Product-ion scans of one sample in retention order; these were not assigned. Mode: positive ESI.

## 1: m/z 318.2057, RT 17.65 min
150.0551 (65), 244.1964 (57), 254.0829 (76), 256.1394 (60), 258.2838 (87), 262.1268 (59), 271.0873 (42), 272.2159 (137), 273.0279 (290), 274.3297 (51), 282.0247 (67), 282.9802 (51), 300.1282 (999), 301.0583 (164)

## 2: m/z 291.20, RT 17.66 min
148.9856 (80), 150.9278 (72), 179.0777 (43), 189.1613 (60), 197.0620 (506), 203.1001 (53), 207.0617 (216), 217.1666 (48), 227.2111 (70), 231.0770 (96), 233.1189 (54), 245.2596 (127), 247.1186 (74), 248.9853 (62), 255.1481 (148), 263.2418 (104), 273.1292 (999), 274.1346 (130)

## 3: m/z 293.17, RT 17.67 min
179.0375 (48), 181.0465 (68), 182.1106 (349), 219.1489 (145), 220.1222 (52), 229.0831 (59), 233.1971 (60), 247.0213 (204), 257.1557 (151), 263.2163 (47), 265.2971 (78), 275.0992 (999)

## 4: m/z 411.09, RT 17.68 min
265.2752 (41), 300.9713 (41), 309.2195 (74), 323.0076 (103), 333.2787 (40), 347.2415 (132), 353.1823 (44), 363.3228 (52), 365.0522 (269), 366.0727 (214), 367.3466 (118), 374.3515 (75), 375.2661 (131), 379.0162 (83), 381.0518 (80), 383.2566 (54), 392.1457 (421), 393.0764 (999), 394.0555 (122)

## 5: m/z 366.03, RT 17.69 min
107.1165 (107), 124.9812 (364), 126.0324 (150), 195.1201 (42), 202.1105 (56), 203.0981 (138), 220.1538 (175), 221.0346 (127), 236.9806 (118), 238.0820 (49), 249.1059 (65), 285.1675 (41), 294.1637 (52), 301.0803 (83), 303.0978 (79), 305.1467 (93), 306.9167 (252), 307.9152 (117), 319.1545 (161), 320.0361 (127), 321.1293 (250), 323.0179 (240), 324.0406 (96), 329.1096 (276), 330.0434 (153), 331.2144 (87), 335.1669 (57), 337.2043 (53), 347.0602 (999), 347.9822 (539), 349.1801 (249)

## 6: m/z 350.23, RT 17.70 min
258.1289 (40), 275.9281 (51), 286.2266 (52), 287.0537 (599), 289.2723 (47), 303.2304 (46), 304.1410 (235), 305.0625 (506), 306.1163 (110), 308.0285 (105), 314.3025 (153), 315.2624 (120), 320.0497 (44), 322.2796 (43), 331.1885 (75), 332.1023 (999), 333.1569 (702)

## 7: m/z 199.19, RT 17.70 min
80.9997 (54), 82.0367 (62), 83.0327 (126), 83.8898 (102), 96.0089 (57), 96.9850 (121), 98.0329 (109), 99.9261 (41), 101.0144 (53), 107.0099 (59), 107.9696 (89), 110.9590 (73), 121.0603 (54), 123.9612 (67), 126.0762 (77), 139.1190 (76), 143.0392 (99), 153.0641 (164), 154.0352 (76), 156.0889 (85), 157.0782 (232), 158.0027 (112), 163.0820 (98), 170.1849 (67), 170.9803 (230), 180.9746 (999), 182.1099 (97)

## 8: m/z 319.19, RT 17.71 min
241.0772 (62), 255.1277 (62), 257.1004 (53), 259.1404 (61), 273.0699 (226), 275.1658 (59), 277.0218 (53), 283.0907 (170), 291.3154 (45), 301.1073 (999)

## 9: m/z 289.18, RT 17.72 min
201.0296 (42), 229.2569 (104), 231.0077 (45), 243.2506 (153), 247.2088 (50), 253.1198 (90), 261.1325 (66), 271.0925 (999)

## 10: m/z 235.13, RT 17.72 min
133.1282 (41), 163.1246 (41), 175.0461 (229), 179.1271 (324), 189.0145 (182), 191.0881 (58), 192.9758 (132), 199.1595 (49), 207.0996 (65), 217.0224 (999), 218.1513 (71)

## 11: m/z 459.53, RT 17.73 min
331.1939 (54), 395.2796 (53), 405.2031 (48), 411.1651 (43), 413.1564 (115), 414.0699 (50), 415.2925 (65), 423.1552 (260), 429.0400 (81), 441.0567 (999), 442.2552 (121)

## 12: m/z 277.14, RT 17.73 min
189.0750 (41), 213.0253 (59), 217.0836 (125), 219.1415 (44), 221.0092 (48), 231.0683 (313), 233.1424 (68), 235.2101 (152), 241.1057 (101), 247.1589 (55), 249.1593 (117), 258.1832 (101), 259.0622 (999)

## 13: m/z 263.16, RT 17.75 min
185.0915 (51), 189.2220 (55), 203.0686 (129), 207.0828 (66), 217.1545 (156), 219.0693 (47), 221.0567 (91), 227.1962 (69), 235.1782 (113), 245.0089 (999)

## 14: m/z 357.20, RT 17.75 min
187.1410 (54), 227.1482 (42), 231.0804 (135), 239.0142 (50), 279.1572 (49), 286.9916 (41), 293.2548 (45), 295.0977 (60), 297.2032 (109), 298.0779 (41), 303.2632 (77), 311.1510 (181), 313.2282 (59), 321.0912 (178), 325.1279 (44), 326.9803 (61), 329.0729 (69), 339.0937 (999), 340.0945 (91)

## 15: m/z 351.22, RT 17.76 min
224.1671 (59), 227.1992 (45), 287.1218 (79), 288.2094 (69), 291.2079 (66), 305.2351 (184), 306.2522 (49), 315.2028 (196), 321.2435 (89), 323.1269 (60), 333.0856 (999), 334.1574 (118)

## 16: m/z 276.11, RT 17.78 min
165.0107 (40), 186.0634 (50), 188.1305 (53), 204.1626 (44), 214.2444 (48), 216.0866 (100), 217.2095 (49), 218.2423 (67), 218.9413 (61), 230.1372 (236), 232.0115 (80), 234.1607 (56), 240.0245 (44), 244.0464 (51), 246.2408 (53), 248.1255 (161), 257.2965 (58), 258.1873 (999), 260.9885 (75)

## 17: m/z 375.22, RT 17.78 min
297.0485 (43), 311.2042 (65), 328.9529 (113), 330.1877 (65), 331.0762 (53), 339.1933 (81), 356.2096 (122), 357.1107 (999), 358.2714 (95)

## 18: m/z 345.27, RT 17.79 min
226.1835 (999), 285.1771 (54), 299.1865 (120), 309.1153 (87), 315.2064 (42), 327.1118 (606), 327.9113 (62)

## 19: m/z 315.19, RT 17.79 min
185.1767 (50), 215.1374 (42), 217.2070 (48), 241.0089 (141), 251.2418 (40), 255.0908 (97), 257.2609 (63), 258.9677 (45), 269.1460 (150), 279.1551 (75), 285.1500 (79), 287.1653 (107), 297.0995 (999)

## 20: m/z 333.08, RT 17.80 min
189.1222 (42), 243.0891 (42), 245.0872 (63), 271.1637 (109), 273.0580 (71), 274.9801 (42), 287.1632 (204), 288.1880 (49), 289.0718 (54), 297.0957 (149), 305.0385 (142), 314.1242 (158), 315.1208 (999)

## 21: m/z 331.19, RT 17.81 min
217.1314 (42), 267.2564 (84), 269.0607 (54), 271.1770 (74), 285.2764 (260), 286.0607 (51), 287.1331 (63), 295.1313 (163), 303.0612 (71), 309.1027 (123), 313.1243 (999)

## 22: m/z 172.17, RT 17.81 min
116.0158 (438), 130.0605 (999), 153.9966 (63)

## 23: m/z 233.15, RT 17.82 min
121.0492 (87), 145.0945 (96), 149.1497 (129), 158.9649 (248), 171.1942 (118), 173.0898 (144), 175.1172 (79), 177.1241 (104), 187.0714 (295), 189.1035 (171), 191.0256 (318), 197.1727 (47), 205.0926 (373), 215.0563 (999), 218.1190 (68)

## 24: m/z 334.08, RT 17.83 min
230.9069 (42), 232.0000 (46), 245.0396 (67), 259.1193 (84), 269.0725 (41), 271.1328 (71), 271.8398 (65), 273.1514 (79), 274.2218 (123), 277.1882 (44), 287.2203 (164), 288.1322 (144), 289.0365 (255), 290.1094 (59), 291.2569 (41), 292.1817 (44), 297.1678 (113), 298.1008 (137), 299.0376 (45), 303.2279 (80), 304.2904 (44), 305.1325 (69), 306.0958 (107), 315.0622 (673), 316.1217 (999), 317.0750 (146)

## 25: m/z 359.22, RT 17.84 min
281.0873 (40), 295.1862 (63), 299.1165 (104), 313.1507 (110), 315.1964 (91), 323.1146 (98), 329.2368 (48), 331.2621 (51), 341.1128 (999), 341.9240 (44)

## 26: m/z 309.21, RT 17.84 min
245.2210 (81), 263.0879 (162), 267.1609 (44), 273.0396 (137), 281.0715 (48), 290.9789 (999), 292.1852 (80)

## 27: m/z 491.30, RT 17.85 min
337.2671 (49), 345.1748 (60), 363.2784 (69), 377.2896 (42), 409.1904 (43), 428.1385 (59), 431.3901 (73), 437.4049 (48), 445.0445 (129), 455.1481 (233), 456.3336 (54), 460.9708 (40), 468.3234 (40), 473.1180 (999), 473.9444 (62)

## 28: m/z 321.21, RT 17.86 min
257.1813 (101), 261.0506 (80), 273.0374 (42), 275.1310 (237), 277.2501 (52), 285.2040 (148), 293.1686 (61), 303.1210 (999), 321.2115 (57)

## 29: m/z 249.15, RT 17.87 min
160.8820 (60), 186.9398 (44), 189.0089 (70), 193.2155 (58), 203.0524 (151), 204.1651 (48), 205.1336 (55), 207.1400 (168), 213.1988 (59), 221.0845 (112), 231.0258 (999), 232.1129 (52)

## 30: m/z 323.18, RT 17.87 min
227.1482 (46), 239.0444 (44), 243.0610 (44), 259.1740 (59), 265.1694 (48), 277.2262 (83), 287.1016 (199), 291.1423 (42), 295.1697 (46), 305.1101 (999), 306.0213 (60)

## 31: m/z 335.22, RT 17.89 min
271.1866 (85), 275.1333 (83), 289.0497 (90), 299.1039 (184), 307.0771 (61), 317.1465 (999), 318.1191 (45)

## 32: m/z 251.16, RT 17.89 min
191.0454 (70), 205.0747 (182), 209.1082 (96), 215.0753 (70), 223.1776 (81), 233.1292 (999), 234.0347 (81)

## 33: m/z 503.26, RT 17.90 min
375.1909 (68), 413.2190 (41), 427.3754 (44), 439.2259 (50), 445.1031 (42), 449.2647 (49), 457.2633 (158), 467.1081 (233), 485.1318 (999), 486.1595 (56)

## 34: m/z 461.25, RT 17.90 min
315.1234 (45), 323.2395 (50), 328.3192 (41), 333.0858 (58), 334.1349 (225), 377.2500 (68), 397.2987 (139), 398.2905 (74), 401.3008 (41), 403.4596 (52), 407.3063 (58), 413.2850 (65), 415.1060 (176), 416.2104 (87), 417.2997 (87), 424.0886 (48), 425.1240 (426), 431.1625 (43), 442.3583 (171), 443.1286 (999), 444.1407 (108)

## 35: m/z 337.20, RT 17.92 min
273.0905 (58), 277.0067 (71), 278.9884 (50), 281.1055 (45), 283.0846 (43), 291.0912 (129), 293.1452 (43), 301.1219 (164), 319.0916 (999), 320.1232 (76)

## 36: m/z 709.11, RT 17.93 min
355.1439 (127), 509.2250 (57), 526.5039 (62), 531.2924 (71), 534.1945 (54), 545.5577 (72), 588.9321 (98), 590.2252 (150), 595.3125 (64), 604.3328 (76), 611.2035 (62), 617.5701 (114), 618.3490 (126), 627.2601 (65), 628.4014 (92), 630.2449 (64), 636.7164 (89), 638.9226 (57), 640.4067 (97), 645.0677 (71), 646.0074 (73), 647.8954 (96), 649.5914 (59), 651.5795 (391), 653.1295 (80), 655.3413 (141), 659.0724 (68), 661.0779 (102), 672.2438 (117), 672.9353 (114), 673.6457 (312), 676.9171 (192), 679.2311 (77), 690.5467 (246), 691.1601 (999), 691.9719 (285)

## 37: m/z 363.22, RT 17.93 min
301.1587 (40), 309.2923 (41), 317.0744 (112), 327.1395 (131), 335.0183 (47), 344.2214 (92), 345.0937 (999), 346.1461 (49)

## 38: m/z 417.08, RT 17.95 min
371.1400 (64), 381.1215 (100), 387.0629 (110), 398.1542 (91), 399.1459 (367), 401.1272 (47), 402.0709 (999), 403.1144 (259)

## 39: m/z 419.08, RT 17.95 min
373.0795 (81), 375.2417 (41), 383.0819 (80), 389.0772 (120), 400.2219 (140), 401.0883 (305), 403.0911 (103), 404.0218 (999), 405.0486 (230)

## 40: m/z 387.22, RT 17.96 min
179.0600 (167), 179.9551 (303), 181.1376 (88), 207.1042 (187), 275.1715 (46), 301.1110 (55), 313.3730 (43), 323.2179 (98), 327.2158 (101), 331.2437 (105), 341.1870 (132), 342.2240 (70), 343.1789 (94), 351.1744 (147), 354.8524 (44), 357.1669 (41), 359.2323 (113), 369.0865 (999), 370.2107 (41)

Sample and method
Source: Ircinia campana
Instrument: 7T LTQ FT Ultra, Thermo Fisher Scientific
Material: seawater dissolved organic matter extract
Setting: near-shore hard bottom reef
Method: reverse phase LC, positive ESI, FT-ICR
Treatment: inhalant reef water
Study: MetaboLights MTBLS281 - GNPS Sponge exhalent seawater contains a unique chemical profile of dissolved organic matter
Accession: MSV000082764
